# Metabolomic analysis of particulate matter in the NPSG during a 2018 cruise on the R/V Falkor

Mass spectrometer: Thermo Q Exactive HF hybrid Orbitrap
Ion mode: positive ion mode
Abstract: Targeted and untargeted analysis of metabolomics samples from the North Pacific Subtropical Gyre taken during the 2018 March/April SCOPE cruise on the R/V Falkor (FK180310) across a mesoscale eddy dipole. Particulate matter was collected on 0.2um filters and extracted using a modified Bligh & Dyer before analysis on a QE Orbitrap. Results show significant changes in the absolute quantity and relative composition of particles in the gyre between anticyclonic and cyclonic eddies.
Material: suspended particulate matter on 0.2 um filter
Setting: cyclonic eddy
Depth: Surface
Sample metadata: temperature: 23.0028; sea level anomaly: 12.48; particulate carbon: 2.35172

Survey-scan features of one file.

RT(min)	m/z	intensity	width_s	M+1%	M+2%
21.40	684.798	2.5e5	82	-	-
21.40	166.065	2.2e5	33	-	-
21.41	589.825	3.8e5	27	-	-
21.41	359.922	2.4e5	90	-	-
21.41	881.790	2.4e5	15	-	-
21.41	547.833	2.3e5	19	-	-
21.41	767.310	2.0e5	22	108	-
21.41	827.740	1.6e5	6	-	-
21.41	736.809	1.6e5	10	-	-
21.41	294.952	1.1e5	4	-	-
21.43	797.808	3.9e5	17	-	-
21.43	549.805	2.7e5	29	-	-
21.43	600.815	2.6e5	18	-	-
21.43	805.759	2.5e5	8	-	-
21.43	798.750	2.2e5	20	-	-
21.43	874.305	2.2e5	14	-	-
21.43	485.830	1.7e5	10	-	-
21.43	334.865	1.5e5	14	-	-
21.43	137.984	1.5e5	8	-	-
21.43	761.293	1.4e5	6	-	-
21.43	758.729	1.4e5	12	-	-
21.43	845.277	1.4e5	9	-	-
21.43	622.859	1.3e5	5	-	-
21.43	580.806	1.2e5	9	-	-
21.44	94.547	3.6e5	7	-	-
21.44	755.817	3.4e5	20	-	-
21.44	841.771	3.1e5	22	-	-
21.44	629.843	2.6e5	8	-	-
21.44	839.799	2.6e5	14	-	-
21.44	883.762	2.3e5	15	-	-
21.44	444.855	2.2e5	9	-	-
21.44	675.781	1.6e5	15	-	-
21.44	560.358	1.6e5	9	-	-
21.44	653.797	1.4e5	6	-	-
21.44	290.910	1.4e5	8	-	-
21.44	203.956	1.4e5	24	-	-
21.45	330.877	3.8e5	16	-	-
21.45	608.778	3.4e5	6	-	-
21.45	714.769	3.3e5	12	-	-
21.45	642.807	2.8e5	33	-	-
21.45	779.771	2.2e5	15	-	-
21.45	90.526	2.0e5	16	-	-
21.45	821.762	1.9e5	14	-	-
21.45	123.007	1.8e5	25	-	-
21.45	717.772	1.6e5	21	-	-
21.45	171.149	1.6e5	6	-	-
21.45	538.814	1.2e5	6	-	-
21.47	631.816	3.4e5	8	-	-
21.47	227.313	2.5e5	5	-	-
21.47	136.950	1.6e5	14	-	-
21.47	161.999	1.5e5	26	-	-
21.47	832.754	1.4e5	9	-	-
21.48	546.801	4.0e5	22	-	-
21.48	715.798	3.8e5	11	-	-
21.48	794.804	3.2e5	15	-	-
21.48	578.833	3.0e5	6	-	-
21.48	736.748	2.5e5	17	-	-
21.48	505.842	2.1e5	6	-	-
21.48	748.771	2.0e5	4	-	-
21.48	146.980	1.8e5	13	-	-
21.48	306.859	1.7e5	7	-	-
21.48	759.763	1.5e5	5	-	-
21.48	616.816	1.3e5	8	-	-
21.50	436.841	3.9e5	11	-	-
21.50	228.910	3.6e5	15	-	-
21.50	611.806	2.5e5	24	-	-
21.50	586.785	2.5e5	21	-	-
21.50	622.798	2.2e5	23	-	-
21.51	111.040	1.6e5	4	-	-
21.51	92.038	1.4e5	7	-	-
21.57	84.045	1.1e5	5	-	-
